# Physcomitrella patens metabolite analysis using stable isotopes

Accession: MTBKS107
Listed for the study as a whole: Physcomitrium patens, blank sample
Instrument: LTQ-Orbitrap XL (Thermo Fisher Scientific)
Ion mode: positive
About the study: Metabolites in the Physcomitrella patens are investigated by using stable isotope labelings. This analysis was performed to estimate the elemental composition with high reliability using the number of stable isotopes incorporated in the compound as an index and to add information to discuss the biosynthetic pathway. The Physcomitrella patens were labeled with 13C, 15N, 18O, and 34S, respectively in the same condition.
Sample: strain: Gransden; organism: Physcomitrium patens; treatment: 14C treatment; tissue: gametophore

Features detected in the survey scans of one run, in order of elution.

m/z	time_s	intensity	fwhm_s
215.055	382	4.9e4	8
207.089	382	4.5e4	8
430.105	382	4.4e4	8
130.069	382	2.9e4	8
681.231	384	2.3e5	18
174.076	384	9.7e4	8
228.108	384	5.6e4	8
697.280	384	5.4e4	21
229.130	384	3.8e4	10
768.279	384	3.6e4	8
508.187	386	2.3e5	17
651.226	386	2.3e5	6
652.229	386	2.1e5	8
650.222	386	1.9e5	8
529.227	386	1.8e5	8
604.157	386	1.8e5	6
653.232	386	1.7e5	8
280.553	386	1.6e5	6
605.160	386	1.6e5	8
530.230	386	1.5e5	8
531.233	386	1.4e5	8
160.097	386	1.4e5	8
281.055	386	1.4e5	6
424.093	386	1.2e5	6
532.237	386	1.2e5	8
544.136	386	1.1e5	8
545.139	386	1.1e5	6
603.154	386	1.0e5	8
280.051	386	9.3e4	8
551.238	386	9.0e4	8
552.241	386	8.3e4	8
543.132	386	7.7e4	6
425.097	386	6.2e4	6
1108.327	386	6.1e4	6
558.088	386	5.5e4	6
1010.352	386	3.3e4	8
316.124	388	1.6e5	6
864.320	388	1.3e5	8
484.161	388	1.1e5	6
209.641	388	9.9e4	8
203.150	388	9.4e4	12
209.139	388	7.7e4	8
787.230	388	5.2e4	11
511.197	388	4.1e4	17
134.081	390	2.2e5	10
520.182	390	1.1e5	8
117.074	390	1.1e5	8
784.221	390	9.7e4	24
521.185	390	9.5e4	8
624.256	390	9.2e4	7
519.178	390	8.7e4	9
117.049	390	8.3e4	7
1210.451	390	8.0e4	5
279.048	390	7.9e4	8
204.154	390	5.1e4	12
217.082	390	4.8e4	8
783.217	390	4.6e4	20
288.099	392	2.3e5	9
368.177	392	1.9e5	18
963.362	392	1.8e5	7
341.121	392	1.7e5	7
321.104	392	1.6e5	7
962.359	392	1.6e5	7
322.108	392	1.6e5	7
147.076	392	1.4e5	9
382.083	392	1.3e5	18
502.171	392	1.3e5	7
381.079	392	1.2e5	10
1187.408	392	1.2e5	11
961.356	392	1.1e5	7
501.168	392	9.7e4	7
503.175	392	9.5e4	7
845.291	392	8.0e4	5
542.646	392	7.2e4	16
342.125	392	6.9e4	7
323.111	392	6.9e4	7
383.086	392	6.2e4	18
543.650	392	5.9e4	12
276.112	392	5.4e4	7
124.039	392	5.2e4	7
847.297	392	5.0e4	7
1186.404	392	4.9e4	11
1123.923	392	3.8e4	7
113.132	392	3.6e4	65
1195.433	392	3.4e4	9
198.041	392	3.4e4	15
685.240	393	2.3e5	12
369.180	393	2.1e5	18
330.130	393	2.0e5	17
370.184	393	1.9e5	12
161.092	393	1.9e5	8
523.187	393	1.9e5	10
367.174	393	1.8e5	18
347.137	393	1.6e5	12
331.133	393	1.5e5	15
710.294	393	1.4e5	14
713.304	393	1.2e5	12
371.187	393	1.2e5	20
308.106	393	8.7e4	12
692.264	393	7.9e4	14
